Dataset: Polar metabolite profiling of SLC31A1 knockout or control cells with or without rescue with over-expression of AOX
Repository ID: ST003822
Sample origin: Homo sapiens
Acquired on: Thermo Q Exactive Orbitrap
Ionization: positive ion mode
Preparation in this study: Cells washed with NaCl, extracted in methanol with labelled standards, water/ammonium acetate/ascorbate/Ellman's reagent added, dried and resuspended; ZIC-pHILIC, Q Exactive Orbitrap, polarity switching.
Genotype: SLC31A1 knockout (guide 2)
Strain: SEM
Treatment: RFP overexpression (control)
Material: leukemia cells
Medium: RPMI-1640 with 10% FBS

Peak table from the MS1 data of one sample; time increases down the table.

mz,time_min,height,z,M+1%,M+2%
227.066,6.74,1.0e5,-,-,-
214.032,6.74,9.1e4,-,-,-
653.100,6.74,9.0e4,-,-,-
157.133,6.74,8.7e4,-,-,-
299.075,6.74,6.9e4,-,-,-
230.082,6.74,6.8e4,-,-,-
228.098,6.74,6.2e4,-,-,-
227.102,6.74,6.0e4,-,-,-
601.333,6.74,5.9e4,-,-,-
289.102,6.74,5.5e4,-,-,-
208.064,6.74,5.4e4,-,-,-
246.097,6.74,5.4e4,-,-,-
454.054,6.74,5.2e4,-,-,-
303.070,6.74,5.0e4,-,-,-
168.077,6.74,3.6e4,-,-,-
293.097,6.77,3.4e5,-,-,-
276.071,6.77,3.4e5,-,-,-
129.102,6.77,3.4e5,-,-,-
245.076,6.77,3.2e5,-,-,-
176.139,6.77,3.1e5,-,-,-
190.107,6.77,3.1e5,-,-,-
192.050,6.77,2.8e5,-,-,-
161.092,6.77,2.7e5,-,-,-
436.141,6.77,2.7e5,-,-,-
204.123,6.77,2.2e5,-,-,-
205.082,6.77,2.0e5,-,-,-
213.087,6.77,1.9e5,-,-,-
174.076,6.77,1.9e5,-,-,-
401.069,6.77,1.8e5,-,-,-
183.076,6.77,1.6e5,-,-,-
124.063,6.77,1.5e5,-,-,-
359.107,6.77,1.5e5,-,-,-
184.108,6.77,1.4e5,-,-,-
148.097,6.77,1.3e5,-,-,-
315.070,6.77,1.3e5,-,-,-
205.118,6.77,1.2e5,-,-,-
261.144,6.77,1.2e5,-,-,-
158.045,6.77,1.1e5,-,-,-
130.086,6.77,1.1e5,-,-,-
195.077,6.77,1.1e5,-,-,-
433.107,6.77,1.0e5,-,-,-
85.028,6.77,9.3e4,-,-,-
129.066,6.77,8.8e4,-,-,-
377.117,6.77,8.2e4,-,-,-
304.102,6.77,8.2e4,-,-,-
126.055,6.77,7.8e4,-,-,-
306.118,6.77,7.4e4,-,-,-
338.088,6.77,7.4e4,-,-,-
441.062,6.77,7.2e4,-,-,-
287.087,6.77,6.9e4,-,-,-
386.118,6.77,6.5e4,-,-,-
311.037,6.77,6.4e4,-,-,-
218.102,6.77,5.9e4,-,-,-
350.124,6.77,5.9e4,-,-,-
230.113,6.77,5.4e4,-,-,-
215.103,6.77,5.3e4,-,-,-
287.076,6.77,5.2e4,-,-,-
332.097,6.77,4.9e4,-,-,-
317.096,6.77,4.8e4,-,-,-
299.037,6.77,4.7e4,-,-,-
273.060,6.77,4.7e4,-,-,-
261.108,6.77,4.6e4,-,-,-
197.056,6.77,4.6e4,-,-,-
159.186,6.77,4.4e4,-,-,-
115.050,6.77,4.2e4,-,-,-
313.102,6.77,4.1e4,-,-,-
308.097,6.77,4.1e4,-,-,-
259.044,6.77,3.9e4,-,-,-
142.086,6.77,3.8e4,-,-,-
182.048,6.79,2.7e5,-,-,-
103.039,6.79,1.8e5,-,-,-
187.108,6.79,1.5e5,-,-,-
233.065,6.79,1.5e5,-,-,-
358.123,6.79,1.4e5,-,-,-
176.038,6.79,1.1e5,-,-,-
361.123,6.79,9.3e4,-,-,-
315.118,6.79,8.4e4,-,-,-
334.112,6.79,7.0e4,-,-,-
158.027,6.79,6.8e4,-,-,-
538.004,6.79,6.7e4,-,-,-
379.086,6.79,6.5e4,-,-,-
440.941,6.79,6.5e4,-,-,-
256.082,6.79,4.9e4,-,-,-
314.086,6.79,4.4e4,-,-,-
371.053,6.79,4.2e4,-,-,-
341.096,6.79,4.1e4,-,-,-
264.071,6.79,3.9e4,-,-,-
140.071,6.79,3.8e4,-,-,-
237.170,6.79,3.5e4,-,-,-
335.107,6.79,3.2e4,-,-,-
387.102,6.82,2.6e5,1,18,-
319.081,6.82,1.2e5,-,-,-
305.097,6.82,1.2e5,-,-,-
188.055,6.82,1.1e5,-,-,-
424.144,6.82,9.6e4,-,-,-
510.145,6.82,9.5e4,-,-,-
461.358,6.82,9.5e4,-,-,-
426.123,6.82,7.0e4,-,-,-
258.072,6.82,6.3e4,-,-,-
396.112,6.82,5.9e4,-,-,-
425.138,6.82,5.9e4,-,-,-
482.150,6.82,5.2e4,-,-,-
440.138,6.82,4.9e4,-,-,-
442.154,6.82,4.9e4,-,-,-
374.107,6.82,4.7e4,-,-,-
341.048,6.82,3.9e4,-,-,-
392.089,6.82,3.8e4,-,-,-
217.118,6.84,1.5e5,-,-,-
277.102,6.84,1.2e5,-,-,-
408.112,6.84,1.2e5,-,-,-
274.080,6.84,9.2e4,-,-,-
361.075,6.84,8.0e4,-,-,-
259.092,6.84,6.8e4,-,-,-
487.107,6.84,6.6e4,-,-,-
288.070,6.84,6.5e4,-,-,-
331.113,6.84,6.4e4,-,-,-
438.123,6.84,6.3e4,-,-,-
271.092,6.84,6.0e4,-,-,-
199.071,6.84,5.9e4,-,-,-
328.063,6.84,5.1e4,-,-,-
431.078,6.84,4.7e4,-,-,-
274.092,6.84,4.5e4,-,-,-
246.061,6.84,4.5e4,-,-,-
165.066,6.84,4.4e4,-,-,-
480.134,6.84,4.3e4,-,-,-
282.083,6.87,3.0e5,-,-,-
345.080,6.87,1.8e5,-,-,-
306.081,6.87,1.8e5,-,-,-
123.097,6.87,1.5e5,-,-,-
325.063,6.87,1.1e5,-,-,-
155.010,6.87,8.6e4,-,-,-
331.063,6.87,8.2e4,-,-,-
412.144,6.87,8.1e4,-,-,-
342.059,6.87,7.9e4,-,-,-
326.107,6.87,7.8e4,-,-,-
428.138,6.87,7.1e4,-,-,-
343.063,6.87,6.6e4,-,-,-
385.086,6.87,6.5e4,-,-,-
333.081,6.87,6.3e4,-,-,-
538.141,6.87,6.1e4,-,-,-
162.009,6.87,6.1e4,-,-,-
222.109,6.87,5.7e4,-,-,-
512.161,6.87,5.7e4,-,-,-
224.039,6.87,5.6e4,-,-,-
431.092,6.87,5.3e4,-,-,-
394.132,6.87,5.2e4,-,-,-
205.090,6.87,4.9e4,-,-,-
204.044,6.87,4.8e4,-,-,-
380.117,6.87,4.8e4,-,-,-
347.058,6.87,4.7e4,-,-,-
466.154,6.87,4.6e4,-,-,-
378.102,6.87,4.5e4,-,-,-
250.988,6.87,4.4e4,-,-,-
463.088,6.89,2.1e5,-,-,-
329.047,6.89,6.1e4,-,-,-
462.091,6.89,5.6e4,-,-,-
398.127,6.89,5.0e4,-,-,-
367.061,6.89,4.2e4,-,-,-
110.060,6.89,4.2e4,-,-,-
422.128,6.89,4.1e4,-,-,-
390.119,6.92,2.6e5,-,-,-
244.079,6.92,2.1e5,-,-,-
272.076,6.92,1.4e5,-,-,-
154.050,6.92,1.2e5,-,-,-
380.154,6.92,8.2e4,-,-,-
582.145,6.92,6.6e4,-,-,-
159.113,6.92,5.1e4,-,-,-
140.034,6.92,4.5e4,-,-,-
160.133,6.94,2.7e5,-,-,-
485.070,6.94,1.1e5,-,-,-
156.066,6.94,1.1e5,-,-,-
417.064,6.94,7.4e4,-,-,-
420.149,6.94,7.1e4,-,-,-
404.117,6.94,6.8e4,-,-,-
432.148,6.94,5.9e4,-,-,-
150.055,6.94,5.3e4,-,-,-
233.113,6.94,4.9e4,-,-,-
408.148,6.94,4.8e4,-,-,-
227.184,6.94,3.4e4,-,-,-
146.980,6.97,1.8e5,-,-,-
116.063,6.97,1.4e5,-,-,-
442.098,6.97,1.2e5,-,-,-
297.068,6.97,1.2e5,-,-,-
389.122,6.97,8.0e4,-,-,-
386.168,6.97,6.5e4,-,-,-
293.086,6.97,6.2e4,-,-,-
434.127,6.97,5.8e4,-,-,-
294.054,6.97,5.2e4,-,-,-
136.039,6.97,5.2e4,-,-,-
214.180,6.97,5.0e4,-,-,-
175.090,6.97,5.0e4,-,-,-
371.314,6.97,4.6e4,-,-,-
357.044,6.97,4.6e4,-,-,-
420.112,6.97,4.2e4,-,-,-
142.123,6.97,4.0e4,-,-,-
187.180,6.97,3.9e4,-,-,-
116.037,6.99,3.1e5,-,-,-
166.050,6.99,8.7e4,-,-,-
393.289,6.99,4.4e4,-,-,-
116.065,7.02,3.5e5,-,-,-
116.077,7.02,1.6e5,-,-,-
116.062,7.02,1.6e5,-,-,-
116.079,7.02,1.5e5,-,-,-
84.064,7.02,7.6e4,-,-,-
506.149,7.02,6.8e4,-,-,-
207.124,7.02,5.9e4,-,-,-
221.017,7.02,5.7e4,-,-,-
198.076,7.02,5.6e4,-,-,-
80.049,7.02,5.4e4,-,-,-
274.274,7.02,4.3e4,-,-,-
156.102,7.04,3.2e5,-,-,-
176.092,7.04,2.0e5,-,-,-
113.023,7.04,1.2e5,-,-,-
155.034,7.04,1.2e5,-,-,-
213.160,7.04,9.0e4,-,-,-
235.101,7.04,6.4e4,-,-,-
263.061,7.06,2.4e5,-,-,-
183.029,7.06,2.2e5,-,-,-
648.190,7.06,2.0e5,1,33,-
289.072,7.06,1.9e5,-,-,-
499.066,7.06,1.4e5,-,-,-
219.019,7.06,1.2e5,-,-,-
482.112,7.06,9.6e4,-,-,-
149.044,7.06,7.8e4,-,-,-
307.039,7.06,6.5e4,-,-,-
163.111,7.06,6.5e4,-,-,-
179.034,7.06,6.4e4,-,-,-
71.012,7.06,6.3e4,-,-,-
228.087,7.06,5.8e4,-,-,-
478.154,7.06,5.8e4,-,-,-
146.117,7.06,5.6e4,-,-,-
262.964,7.06,5.1e4,-,-,-
87.044,7.06,5.1e4,-,-,-
344.057,7.06,4.6e4,-,-,-
170.045,7.06,3.6e4,-,-,-
389.030,7.09,1.6e5,-,-,-
263.064,7.09,1.6e5,-,-,-
490.155,7.09,1.4e5,-,-,-
158.092,7.09,1.2e5,-,-,-
703.005,7.09,9.7e4,-,-,-
121.087,7.09,8.8e4,-,-,-
242.158,7.09,7.6e4,-,-,-
172.116,7.09,6.9e4,-,-,-
501.389,7.09,6.0e4,-,-,-
237.169,7.09,5.7e4,-,-,-
467.007,7.09,5.4e4,-,-,-
198.149,7.09,5.2e4,-,-,-
179.081,7.09,4.6e4,-,-,-
73.028,7.09,4.2e4,-,-,-
141.018,7.11,1.7e5,-,-,-
152.047,7.11,1.7e5,-,-,-
85.028,7.11,9.9e4,-,-,-
349.038,7.11,8.0e4,-,-,-
577.093,7.11,7.9e4,-,-,-
244.093,7.11,7.6e4,-,-,-
95.060,7.11,7.5e4,-,-,-
571.085,7.11,7.2e4,-,-,-
116.055,7.11,6.7e4,-,-,-
163.039,7.11,6.0e4,-,-,-
168.069,7.11,5.9e4,-,-,-
152.071,7.11,5.9e4,-,-,-
116.043,7.11,4.8e4,-,-,-
116.104,7.14,3.0e5,-,-,-
533.131,7.14,8.9e4,-,-,-
492.151,7.14,8.0e4,-,-,-
659.083,7.14,6.4e4,-,-,-
340.122,7.14,6.0e4,-,-,-
150.027,7.14,5.2e4,-,-,-
323.079,7.14,5.2e4,-,-,-
110.060,7.14,4.1e4,-,-,-
555.109,7.16,2.8e5,1,36,-
209.044,7.16,2.4e5,-,-,-
279.071,7.16,2.2e5,-,-,-
173.044,7.16,1.7e5,-,-,-
123.040,7.16,1.1e5,-,-,-
348.099,7.16,8.0e4,-,-,-
250.988,7.16,6.9e4,-,-,-
512.160,7.16,4.4e4,-,-,-
349.075,7.16,4.2e4,-,-,-
367.048,7.19,2.6e5,-,-,-
462.160,7.19,1.3e5,-,-,-
377.086,7.19,1.2e5,-,-,-
230.140,7.19,1.1e5,-,-,-
169.061,7.19,1.0e5,-,-,-
652.185,7.19,7.4e4,-,-,-
199.060,7.19,7.0e4,-,-,-
480.114,7.19,7.0e4,-,-,-
198.185,7.19,6.7e4,-,-,-
547.128,7.19,6.3e4,-,-,-
496.147,7.19,6.2e4,-,-,-
181.050,7.19,6.1e4,-,-,-
554.113,7.19,5.9e4,-,-,-
75.055,7.19,5.3e4,-,-,-
241.154,7.21,3.1e5,-,-,-
308.133,7.21,3.1e5,1,14,-
187.071,7.21,2.9e5,-,-,-
230.066,7.21,2.0e5,-,-,-
150.076,7.21,1.7e5,-,-,-
263.095,7.21,1.6e5,-,-,-
399.068,7.21,1.3e5,-,-,-
234.077,7.21,1.1e5,-,-,-
366.051,7.21,9.8e4,-,-,-
333.128,7.21,9.4e4,-,-,-
515.119,7.21,6.9e4,-,-,-
160.097,7.21,6.4e4,-,-,-
227.183,7.21,6.1e4,-,-,-
359.107,7.21,5.4e4,-,-,-
311.179,7.21,4.8e4,-,-,-
349.086,7.21,4.7e4,-,-,-
198.076,7.21,4.2e4,-,-,-
200.165,7.21,3.9e4,-,-,-
347.096,7.24,3.6e5,-,-,-
319.063,7.24,3.3e5,-,-,-
147.044,7.24,2.5e5,-,-,-
247.070,7.24,1.3e5,-,-,-
301.031,7.24,1.2e5,-,-,-
118.065,7.24,1.2e5,-,-,-
304.085,7.24,5.0e4,-,-,-
176.113,7.24,3.7e4,-,-,-
173.081,7.26,1.5e5,-,-,-
144.096,7.26,1.4e5,-,-,-
233.135,7.26,7.3e4,-,-,-
271.062,7.26,5.8e4,-,-,-
453.173,7.26,5.4e4,-,-,-
215.111,7.26,4.7e4,-,-,-
428.092,7.26,4.6e4,-,-,-
121.063,7.26,4.3e4,-,-,-
124.087,7.29,3.7e5,-,-,-
119.049,7.29,2.7e5,-,-,-
189.123,7.29,1.8e5,-,-,-
129.092,7.29,8.0e4,-,-,-
318.117,7.29,7.8e4,-,-,-
246.001,7.29,6.9e4,-,-,-
137.060,7.29,4.6e4,-,-,-
371.314,7.29,4.4e4,-,-,-
166.086,7.29,4.3e4,-,-,-
143.154,7.29,4.2e4,-,-,-
663.451,7.29,3.9e4,-,-,-
190.035,7.31,3.6e5,-,-,-
230.186,7.31,2.8e5,-,-,-
153.066,7.31,1.2e5,-,-,-
233.113,7.31,1.0e5,-,-,-
144.029,7.31,8.1e4,-,-,-
120.070,7.31,4.0e4,-,-,-
201.051,7.34,9.9e4,-,-,-
212.103,7.34,9.3e4,-,-,-
399.144,7.34,6.4e4,-,-,-
128.071,7.36,2.7e5,-,-,-
786.158,7.36,1.7e5,-,-,-
229.154,7.36,1.0e5,-,-,-
244.080,7.36,7.6e4,-,-,-
170.081,7.36,6.6e4,-,-,-
195.088,7.36,6.1e4,-,-,-
228.232,7.36,4.9e4,-,-,-
218.085,7.39,5.3e4,-,-,-
122.081,7.41,3.4e5,-,-,-
253.111,7.44,8.1e4,-,-,-
466.154,7.44,5.7e4,-,-,-
130.061,7.44,4.7e4,-,-,-
152.057,7.44,4.3e4,-,-,-
236.014,7.46,1.3e5,-,-,-
274.274,7.46,4.4e4,-,-,-
110.060,7.46,3.5e4,-,-,-
211.169,7.46,2.9e4,-,-,-
327.102,7.49,1.1e5,-,-,-
286.054,7.49,6.4e4,-,-,-
273.108,7.49,3.6e4,-,-,-
369.078,7.51,6.4e4,-,-,-
142.123,7.51,4.3e4,-,-,-
277.040,7.51,3.2e4,-,-,-
253.104,7.54,1.3e5,-,-,-
89.034,7.54,8.1e4,-,-,-
329.047,7.54,7.9e4,-,-,-
401.068,7.54,6.7e4,-,-,-
224.102,7.54,4.1e4,-,-,-
156.029,7.56,3.7e5,-,-,-
164.067,7.56,1.5e5,-,-,-
389.069,7.56,5.8e4,-,-,-
122.070,7.56,5.3e4,-,-,-
303.118,7.56,3.0e4,-,-,-
129.139,7.56,3.0e4,-,-,-
246.097,7.59,1.9e5,-,-,-
385.073,7.59,1.4e5,-,-,-
447.112,7.59,1.4e5,-,-,-
302.086,7.59,1.1e5,-,-,-
344.096,7.59,7.5e4,-,-,-
319.112,7.59,6.2e4,-,-,-
230.113,7.62,1.5e5,-,-,-
130.123,7.62,6.9e4,-,-,-
120.061,7.62,4.9e4,-,-,-
287.076,7.62,4.3e4,-,-,-
318.128,7.62,4.0e4,-,-,-
156.138,7.62,3.9e4,-,-,-
160.133,7.64,2.5e5,-,-,-
403.084,7.64,1.8e5,-,-,-
351.042,7.64,1.1e5,-,-,-
443.078,7.64,7.1e4,-,-,-
469.094,7.64,6.6e4,-,-,-
721.501,7.64,5.8e4,-,-,-
482.149,7.64,4.5e4,-,-,-
